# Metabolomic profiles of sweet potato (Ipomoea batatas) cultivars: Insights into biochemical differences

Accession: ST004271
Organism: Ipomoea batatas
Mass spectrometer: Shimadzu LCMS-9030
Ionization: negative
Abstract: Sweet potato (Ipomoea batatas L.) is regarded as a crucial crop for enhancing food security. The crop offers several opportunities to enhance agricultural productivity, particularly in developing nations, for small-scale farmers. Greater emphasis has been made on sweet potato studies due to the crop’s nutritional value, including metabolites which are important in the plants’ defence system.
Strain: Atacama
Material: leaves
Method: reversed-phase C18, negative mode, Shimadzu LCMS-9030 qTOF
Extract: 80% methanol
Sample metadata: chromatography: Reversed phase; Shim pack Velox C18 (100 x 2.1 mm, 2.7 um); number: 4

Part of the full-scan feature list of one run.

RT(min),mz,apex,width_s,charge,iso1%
7.84,450.785,1.1e3,4,-,-
7.84,255.177,3.6e3,2,-,-
7.84,449.858,2.4e3,1,-,-
7.84,507.227,2.0e3,11,-,-
7.84,376.131,1.7e3,4,-,-
7.84,423.702,1.5e3,1,-,-
7.84,374.133,3.8e3,5,-,-
7.84,442.167,3.0e3,9,-,-
7.84,449.721,2.7e3,2,-,-
7.84,450.812,1.1e3,3,-,-
7.84,450.710,1.1e3,11,-,-
7.85,452.277,2.5e3,8,-,-
7.85,282.185,1.5e3,2,-,-
7.85,569.227,1.4e3,12,-,-
7.85,449.661,1.1e3,2,-,-
7.85,449.952,1.1e3,1,-,-
7.85,450.736,1.0e3,10,-,-
7.85,449.639,1.4e3,1,-,-
7.85,450.559,1.1e3,4,-,-
7.86,603.202,1.5e3,12,-,-
7.86,518.259,4.4e3,12,-,-
7.86,281.249,3.3e3,10,-,-
7.86,450.685,1.2e3,7,-,-
7.86,450.638,1.0e3,11,-,-
7.89,449.716,1.8e3,2,-,-
7.89,449.766,1.3e3,2,-,-
7.90,423.393,1.3e3,4,-,-
7.91,449.421,1.5e3,12,2,72
7.91,449.609,1.2e3,7,-,-
7.92,449.875,1.2e3,4,-,-
7.92,815.501,1.0e3,31,-,-
7.93,449.776,1.1e3,1,-,-
7.96,480.310,3.6e3,10,1,28
7.97,281.180,3.6e3,1,-,-
7.98,831.505,3.8e3,29,1,57
8.00,410.177,1.4e3,5,-,-
8.00,449.932,1.1e3,3,-,-
8.01,281.182,2.9e3,1,-,-
8.01,381.175,2.5e3,7,-,-
8.01,468.183,2.4e3,8,1,46
8.01,452.276,1.6e3,4,-,-
8.01,621.264,1.4e3,7,-,-
8.01,449.735,1.0e3,2,-,-
8.02,949.569,2.1e3,10,-,-
8.02,836.605,1.4e3,8,-,-
8.02,449.713,1.2e3,1,-,-
8.03,132.923,3.0e3,10,-,-
8.03,851.519,1.5e3,8,1,52
8.03,899.545,1.5e3,3,-,-
8.03,449.635,1.0e3,2,-,-
8.03,659.467,3.8e3,15,1,43
8.03,130.944,2.6e3,45,-,-
8.03,672.471,2.3e3,15,-,-
8.03,535.387,2.2e3,7,-,-
8.03,325.185,1.8e3,7,-,-
8.03,145.925,1.3e3,12,-,-
8.03,353.250,1.2e3,6,-,-
8.03,950.572,1.2e3,8,-,-
8.03,353.215,1.1e3,1,-,-
8.04,281.188,2.5e3,2,-,-
8.04,457.373,1.4e3,7,-,-
8.04,311.170,1.3e3,4,-,-
8.04,449.418,1.3e3,4,-,-
8.04,101.933,1.2e3,10,-,-
8.04,951.568,1.2e3,8,-,-
8.04,449.660,1.0e3,2,-,-
8.04,775.455,1.1e3,21,-,-
8.05,311.202,3.6e3,7,-,-
8.05,437.268,3.4e3,5,-,-
8.05,193.051,2.0e3,8,-,-
8.05,846.633,1.6e3,9,-,-
8.05,681.452,1.2e3,22,-,-
8.05,117.928,1.7e3,10,-,-
8.06,293.177,1.1e3,6,-,-
8.06,449.413,1.1e3,1,-,-
8.08,687.490,1.6e3,14,-,-
8.10,489.254,2.2e3,4,-,-
8.10,479.225,3.4e3,4,1,41
8.10,932.580,1.3e3,17,-,-
8.12,543.272,1.1e3,10,-,-
8.14,515.245,1.8e3,6,1,47
8.14,613.245,1.5e3,5,-,-
8.15,681.233,1.6e3,4,-,-
8.15,593.269,2.8e3,5,-,-
8.16,659.252,1.8e3,6,-,-
8.20,843.532,2.6e3,32,-,-
8.24,637.269,2.3e3,4,1,44
8.29,844.535,1.5e3,31,1,47
8.30,463.284,1.1e3,7,-,-
8.45,327.291,2.0e3,4,-,-
8.48,836.566,1.7e3,4,-,-
8.48,835.524,1.1e3,11,-,-
8.49,840.496,1.1e3,13,-,-
8.50,741.574,2.5e3,15,1,33
8.52,778.546,4.3e3,17,1,41
8.53,651.450,2.2e3,8,-,-
8.53,858.507,1.2e3,8,-,-
8.55,837.486,1.3e3,7,-,-
8.59,470.199,2.4e3,9,1,39
8.59,650.460,1.0e3,5,-,-
8.61,412.193,1.9e3,11,1,38
8.74,962.397,2.0e3,9,-,-
8.74,998.374,1.3e3,8,-,-
8.75,964.396,2.3e3,8,-,-
8.75,452.287,2.2e3,18,-,-
8.76,968.391,1.1e3,8,-,-
8.77,966.393,1.8e3,11,-,-
8.78,515.354,2.9e3,8,-,-
8.81,516.357,1.2e3,7,-,-
8.88,341.307,1.1e3,6,-,-
8.91,623.382,1.2e3,4,-,-
8.94,605.278,2.8e3,5,1,50
8.94,787.583,1.1e3,1,-,-
9.03,433.324,1.4e3,5,-,-
9.06,669.452,3.5e3,28,-,-
9.07,670.456,1.4e3,18,-,-
9.11,705.452,1.3e3,19,-,-
9.14,736.494,4.2e3,17,-,-
9.16,737.498,2.1e3,14,1,33
9.16,981.581,1.2e3,6,-,-
9.23,457.333,1.5e3,5,1,29
9.33,609.394,1.4e3,7,-,-
9.34,691.436,1.5e3,17,1,48
9.34,819.532,1.4e3,28,-,-
9.35,549.401,1.1e3,4,-,-
9.36,619.423,1.5e3,8,-,-
9.39,387.291,1.4e3,5,-,-
9.41,423.310,1.3e3,6,-,-
9.47,693.452,1.1e3,3,-,-
9.52,757.533,2.8e3,7,-,-
9.53,842.475,2.4e3,8,-,-
9.53,710.522,2.0e3,4,-,-
9.53,747.503,1.7e3,6,-,-
9.54,748.499,1.8e3,5,1,50
9.54,843.478,1.7e3,6,1,42
9.54,746.500,3.3e3,7,-,-
9.54,549.399,1.0e3,11,-,-
9.55,809.531,1.5e3,27,1,39
9.58,597.394,1.5e3,6,1,45
9.58,607.423,1.6e3,6,-,-
9.59,979.565,1.4e3,6,1,56
9.59,413.307,1.1e3,6,-,-
9.62,549.383,1.2e3,5,-,-
9.69,549.391,1.2e3,1,-,-
9.70,549.402,1.1e3,4,-,-
9.70,695.467,3.7e3,30,-,-
9.72,697.480,1.4e3,24,-,-
9.75,696.471,1.8e3,29,-,-
9.77,776.555,1.5e3,10,-,-
9.78,766.526,1.1e3,12,-,-
9.78,776.555,1.5e3,10,-,-
9.79,653.374,2.0e3,9,-,-
9.81,479.315,2.0e3,11,-,-
9.86,457.373,1.1e3,46,-,-
9.96,712.502,2.0e3,50,-,-
10.03,622.442,1.5e3,11,-,-
10.04,824.589,2.5e3,13,-,-
10.04,612.414,1.5e3,9,-,-
10.05,920.568,1.1e3,11,-,-
10.05,621.439,3.4e3,8,-,-
10.05,787.616,1.4e3,12,-,-
10.06,918.564,3.1e3,15,-,-
10.06,611.410,3.9e3,8,-,-
10.07,919.567,2.2e3,12,-,-
10.07,786.612,2.8e3,15,-,-
10.08,613.409,1.7e3,8,-,-
10.09,825.590,1.1e3,10,-,-
10.10,823.592,2.7e3,15,-,-
10.11,834.623,1.2e3,11,-,-
10.16,982.784,1.2e3,3,-,-
10.16,981.800,1.2e3,5,-,-
10.18,982.803,1.3e3,1,-,-
10.18,998.572,1.2e3,7,-,-
10.18,703.357,1.7e3,6,-,-
10.18,937.583,2.2e3,7,1,32
10.21,585.330,1.9e3,9,-,-
10.22,981.799,1.4e3,2,-,-
10.24,586.332,1.1e3,9,-,-
10.28,446.377,1.8e3,6,1,26
10.34,712.354,1.2e3,1,-,-
10.35,752.519,2.4e3,13,-,-
10.36,795.462,1.2e3,15,-,-
10.36,842.497,1.6e3,11,1,51
10.37,794.521,2.5e3,12,-,-
10.37,830.475,4.1e3,13,1,64
10.37,808.537,3.4e3,12,1,58
10.37,813.467,2.2e3,11,1,54
10.37,828.538,1.2e3,14,-,-
10.38,850.620,3.2e3,17,-,-
10.38,811.519,3.1e3,14,-,-
10.38,816.503,1.9e3,15,-,-
10.38,795.525,1.2e3,15,-,-
10.38,812.464,4.0e3,14,-,-
10.38,775.535,2.7e3,13,1,44
10.38,827.535,3.6e3,13,-,-
10.39,878.503,1.2e3,13,-,-
10.39,894.519,1.1e3,14,1,44
10.40,761.553,2.7e3,12,-,-
10.40,814.644,2.2e3,17,-,-
10.41,852.620,1.5e3,18,1,51
10.41,946.595,1.4e3,20,-,-
10.41,818.507,1.2e3,17,-,-
10.42,851.623,1.8e3,16,-,-
10.44,815.647,1.2e3,14,-,-
10.45,947.598,1.1e3,16,-,-
10.46,758.733,1.5e3,6,-,-
10.46,957.583,1.1e3,9,-,-
10.53,817.510,1.4e3,11,-,-
10.60,821.535,1.2e3,7,-,-
10.62,809.500,2.0e3,7,-,-
10.63,789.519,1.2e3,6,-,-
10.69,311.202,3.0e3,117,-,-
10.74,662.487,1.3e3,34,-,-
10.75,655.390,1.5e3,11,-,-
10.75,835.530,1.3e3,27,-,-
10.79,661.483,2.9e3,43,-,-
10.86,112.985,2.0e3,131,-,-
10.86,834.524,2.5e3,29,-,-
10.90,712.502,2.4e3,33,-,-
10.92,451.327,1.1e3,11,-,-
10.92,711.499,4.3e3,98,-,-
10.92,383.354,2.1e3,8,-,-
10.94,774.532,1.2e3,8,-,-
10.98,751.455,3.0e3,18,1,45
10.98,784.561,2.0e3,8,1,51
11.00,809.501,1.1e3,5,1,46
11.02,820.532,1.8e3,8,-,-
11.02,738.510,3.6e3,15,-,-
11.03,819.529,3.6e3,7,-,-
11.03,697.482,1.1e3,16,-,-
11.03,739.513,1.8e3,15,-,-
11.08,984.601,3.6e3,9,-,-
11.08,973.569,1.8e3,7,-,-
11.08,760.559,1.4e3,8,-,-
11.08,693.452,1.5e3,11,1,47
11.09,985.604,1.3e3,8,-,-
11.12,742.549,1.5e3,9,-,-
11.20,136.892,1.3e3,11,-,-
11.20,134.894,3.1e3,16,-,-
11.32,174.956,2.2e3,19,-,-
11.40,170.833,1.6e3,7,-,-
11.40,168.836,1.1e3,10,-,-
11.41,510.963,1.4e3,9,-,-
11.42,243.987,2.1e3,10,-,-
11.42,172.831,1.3e3,9,-,-
11.44,236.979,1.1e3,5,-,-
11.48,160.842,3.2e3,9,-,-
11.50,162.839,2.5e3,11,-,-
11.50,219.846,1.2e3,11,-,-
11.51,207.837,2.0e3,11,-,-
11.51,177.957,1.1e3,13,-,-
11.52,164.836,1.1e3,7,-,-
11.52,205.840,1.8e3,12,-,-
11.53,342.822,1.4e3,3,-,-
11.53,326.904,1.2e3,17,-,-
11.55,201.889,1.1e3,9,-,-
11.55,215.869,2.3e3,14,-,-
11.55,157.863,1.1e3,14,-,-
11.56,221.947,3.1e3,26,-,-
11.56,211.918,1.4e3,14,-,-
11.58,125.873,1.1e3,12,-,-
11.59,338.866,2.1e3,5,-,-
11.59,225.898,1.6e3,16,-,-
11.60,217.866,1.9e3,13,-,-
11.60,406.858,1.1e3,6,-,-
11.61,135.902,1.1e3,13,-,-
11.62,376.851,1.1e3,19,-,-
11.63,172.868,1.2e3,23,-,-
11.64,470.827,1.1e3,15,-,-
11.64,182.897,1.1e3,22,-,-
11.64,472.834,1.4e3,20,-,-
11.64,320.886,1.7e3,24,-,-
11.65,180.899,3.1e3,25,-,-
11.65,134.865,2.0e3,37,-,-
11.65,262.859,1.4e3,14,-,-
11.65,414.756,1.2e3,16,-,-
11.65,170.871,1.8e3,25,-,-
11.66,410.806,1.6e3,16,-,-
11.66,476.776,1.3e3,14,-,-
11.66,453.787,2.1e3,16,1,35
11.66,482.792,1.6e3,11,-,-
11.66,126.881,1.3e3,14,-,-
11.67,554.720,1.8e3,13,-,-
11.67,102.948,1.6e3,15,-,-
11.67,178.978,1.5e3,13,-,-
11.67,191.931,1.1e3,19,-,-
11.67,466.818,1.1e3,13,-,-
11.68,337.862,1.4e3,18,-,-
11.68,498.785,2.9e3,15,1,21
11.68,322.880,2.2e3,15,-,-
11.68,404.847,1.8e3,16,-,-
11.68,420.842,1.1e3,17,-,-
11.68,258.916,2.1e3,30,-,-
11.68,352.854,2.1e3,18,-,-
11.68,316.802,2.1e3,16,-,-
11.68,196.888,2.1e3,30,-,-
11.68,334.864,1.5e3,17,-,-
11.68,312.852,1.5e3,17,-,-
11.68,310.862,1.1e3,11,-,-
11.69,335.863,1.7e3,16,-,-
11.70,484.802,1.8e3,13,-,-
11.70,492.772,1.5e3,14,-,-
11.70,386.842,2.4e3,22,-,-
11.70,342.821,2.3e3,20,-,-
11.70,424.819,1.2e3,27,-,-
11.71,521.775,1.3e3,19,-,-
11.71,231.932,1.2e3,19,-,-
11.72,318.799,1.5e3,15,-,-
11.73,338.865,2.8e3,13,-,-
11.73,328.829,1.9e3,16,-,-
11.73,424.784,1.9e3,16,-,-
11.73,136.910,1.5e3,25,-,-
11.73,395.782,1.0e3,17,-,-
11.74,298.835,1.9e3,20,-,-
11.74,358.814,1.0e3,6,-,-
11.74,264.875,1.3e3,27,-,-
11.74,406.859,1.1e3,10,-,-
11.75,502.762,1.1e3,16,-,-
11.75,188.933,1.1e3,14,-,-
11.76,309.863,1.3e3,19,-,-
11.76,340.836,2.0e3,19,-,-
11.76,375.844,1.5e3,31,-,-
11.77,132.868,2.3e3,33,-,-
11.79,310.863,1.2e3,13,-,-
11.87,338.863,1.7e3,4,-,-
11.91,338.860,1.2e3,4,-,-
11.95,338.865,1.4e3,1,-,-
